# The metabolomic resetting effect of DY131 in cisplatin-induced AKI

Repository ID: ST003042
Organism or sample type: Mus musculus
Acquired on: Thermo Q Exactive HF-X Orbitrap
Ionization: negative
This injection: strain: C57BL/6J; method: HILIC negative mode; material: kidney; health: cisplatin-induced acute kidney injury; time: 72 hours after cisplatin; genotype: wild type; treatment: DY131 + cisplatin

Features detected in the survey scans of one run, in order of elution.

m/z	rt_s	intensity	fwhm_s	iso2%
247.013	275	1.7e4	10	-
192.958	275	1.4e4	9	-
256.058	276	1.9e5	6	-
218.006	276	9.0e4	15	-
258.056	276	6.6e4	5	-
202.025	276	4.7e4	11	-
220.082	276	3.5e4	6	-
234.975	276	3.2e4	10	-
374.991	276	2.7e4	5	-
236.079	276	2.5e4	4	-
235.181	276	1.5e4	9	-
248.973	276	1.4e4	7	-
571.287	277	2.1e5	4	-
215.032	277	2.3e4	9	-
253.092	277	1.9e4	5	-
183.015	278	9.5e4	5	-
222.098	278	7.4e4	5	-
285.094	278	5.3e4	5	-
282.251	278	3.4e4	16	-
235.973	278	2.0e4	11	-
87.019	279	2.3e5	6	-
150.055	279	3.3e4	26	-
118.040	279	3.1e4	18	-
219.977	279	2.6e4	11	-
242.051	279	1.9e4	10	-
207.050	279	1.9e4	31	-
148.905	280	1.5e4	13	-
325.184	281	2.0e4	12	-
643.317	281	1.4e4	4	-
160.060	283	1.1e5	12	-
253.217	284	5.1e4	69	-
246.074	284	4.0e4	6	-
183.015	284	1.2e5	4	-
137.023	284	5.7e4	63	-
206.154	284	5.2e4	59	-
94.029	284	4.3e4	37	-
78.958	285	1.6e5	5	-
185.056	285	1.4e5	6	-
94.979	285	8.1e4	6	-
127.896	285	5.4e4	35	-
187.108	285	5.1e4	4	-
95.951	286	1.2e5	5	-
191.019	286	7.0e4	4	-
80.964	286	3.8e4	6	-
173.985	286	3.4e4	8	-
233.154	286	3.0e4	27	-
125.899	287	1.2e5	57	-
150.041	287	1.2e5	4	-
104.042	287	3.8e4	24	-
172.060	288	7.4e4	29	-
309.170	288	5.7e4	15	-
179.037	288	5.1e4	42	-
288.076	289	1.7e5	5	-
126.030	289	6.3e4	36	-
166.050	289	5.6e4	33	-
234.975	289	3.6e4	5	-
159.065	289	3.5e4	13	-
212.090	290	1.5e5	5	-
398.265	290	8.8e4	4	-
118.040	290	3.6e4	14	-
208.118	291	2.0e5	5	-
160.923	291	7.7e4	4	-
129.678	291	5.6e4	7	-
187.097	291	4.4e4	17	-
206.911	292	9.7e4	4	-
143.070	292	6.4e4	63	-
198.089	292	5.6e4	4	-
250.144	293	2.6e4	16	-
316.116	294	7.7e4	6	-
146.023	294	5.5e4	70	-
227.139	294	5.1e4	12	-
96.008	294	5.0e4	9	-
120.011	294	2.0e5	11	-
190.995	294	6.4e4	6	-
105.978	294	5.0e4	10	-
172.957	294	3.2e4	25	-
145.007	295	4.3e4	5	-
250.963	295	3.6e4	4	-
150.055	295	3.5e4	15	-
283.078	296	6.8e4	7	-
327.181	296	4.7e4	21	-
125.899	297	1.4e5	22	-
100.003	297	4.0e4	22	-
280.236	297	3.4e4	21	-
299.005	297	2.5e4	5	-
191.978	297	2.4e4	9	-
314.064	298	5.6e4	9	-
234.975	298	3.8e4	20	-
93.008	298	1.7e4	11	-
139.025	299	1.3e5	6	-
92.024	299	3.1e4	20	-
230.103	299	2.4e4	8	-
289.079	299	2.3e4	5	-
370.080	299	1.5e4	8	-
226.083	300	2.1e5	6	-
341.083	300	1.4e5	14	-
120.037	300	1.2e5	18	-
124.039	300	7.6e4	68	-
145.049	300	3.2e4	16	-
162.055	300	2.8e4	25	-
149.944	300	2.8e4	12	-
297.243	300	2.7e4	21	-
110.024	301	6.3e4	35	-
127.896	301	5.4e4	21	-
132.867	301	4.7e4	19	-
82.029	301	1.8e4	6	-
168.102	301	1.4e4	19	-
181.047	302	2.0e5	5	-
112.998	302	7.8e4	42	-
202.025	302	5.7e4	25	-
244.043	302	4.9e4	4	-
220.995	302	4.5e4	20	-
192.958	302	2.1e4	18	-
108.044	302	1.4e4	8	-
96.008	304	3.2e4	13	-
174.076	304	2.7e4	4	-
295.227	304	2.3e4	20	-
235.973	304	2.2e4	14	-
169.086	304	1.5e4	7	-
232.118	305	1.5e5	4	-
299.073	305	1.2e5	6	-
245.043	305	5.4e4	13	-
74.024	305	3.9e4	11	-
236.971	305	1.9e4	13	-
209.066	305	1.6e4	10	-
272.062	306	1.1e5	12	-
142.050	306	1.1e5	22	-
254.015	306	5.4e4	16	-
187.108	307	1.1e5	7	-
197.042	307	4.2e4	16	-
118.040	307	3.0e4	8	-
247.040	307	2.9e4	8	-
134.864	307	2.8e4	19	-
154.036	307	4.1e4	14	-
211.000	307	2.2e4	4	-
207.050	307	1.4e4	13	-
139.025	308	1.3e5	6	-
226.996	308	2.7e4	15	-
102.018	309	1.9e5	7	-
146.965	309	1.8e5	17	-
218.006	309	1.4e5	28	-
174.991	309	1.0e5	21	-
306.033	309	7.3e4	6	-
104.042	309	2.7e4	6	-
290.055	309	1.5e4	7	-
219.044	310	1.5e5	4	-
203.022	310	7.0e4	20	-
219.977	310	3.4e4	20	-
191.978	310	1.4e4	4	-
230.046	311	2.7e4	6	-
315.080	311	1.9e4	7	-
369.121	312	9.5e4	5	-
374.992	312	4.3e4	14	-
159.048	312	2.1e4	7	-
282.251	313	3.3e4	9	-
144.029	314	1.8e5	8	-
188.055	314	6.7e4	4	-
127.014	314	6.7e4	72	-
71.013	314	6.6e4	5	-
167.012	314	4.5e4	4	-
191.019	314	4.5e4	4	-
311.168	314	2.8e4	5	-
163.024	314	2.3e4	7	-
88.003	316	1.6e5	17	-
281.996	317	2.4e5	6	-
80.964	317	5.0e4	13	-
81.952	318	2.4e5	4	-
106.980	318	2.1e5	5	-
501.047	318	1.9e5	5	-
999.110	318	1.8e5	4	-
94.979	318	1.4e5	21	-
75.007	319	1.4e5	60	-
346.990	319	1.1e5	5	-
114.018	319	9.5e4	39	-
152.995	319	7.8e4	13	-
404.192	319	2.2e5	4	-
152.034	320	8.5e4	48	-
364.091	321	6.7e4	6	-
359.050	321	6.3e4	13	-
137.023	321	6.3e4	12	-
351.017	321	5.4e4	5	-
202.025	321	5.3e4	10	-
91.028	321	3.9e4	9	-
366.108	322	1.5e5	7	-
122.975	322	1.3e5	32	-
210.037	322	8.2e4	4	-
110.024	322	7.1e4	51	-
187.097	322	5.4e4	10	-
323.098	322	4.2e4	5	-
427.125	322	4.0e4	6	-
377.099	322	3.4e4	6	-
85.028	323	1.9e5	13	-
275.032	323	1.5e5	4	-
286.024	323	1.2e5	4	-
192.032	323	4.9e4	12	-
82.953	323	4.2e4	10	-
311.168	323	3.9e4	8	-
163.024	323	3.1e4	8	-
143.034	324	2.3e5	7	-
296.135	324	1.8e5	4	-
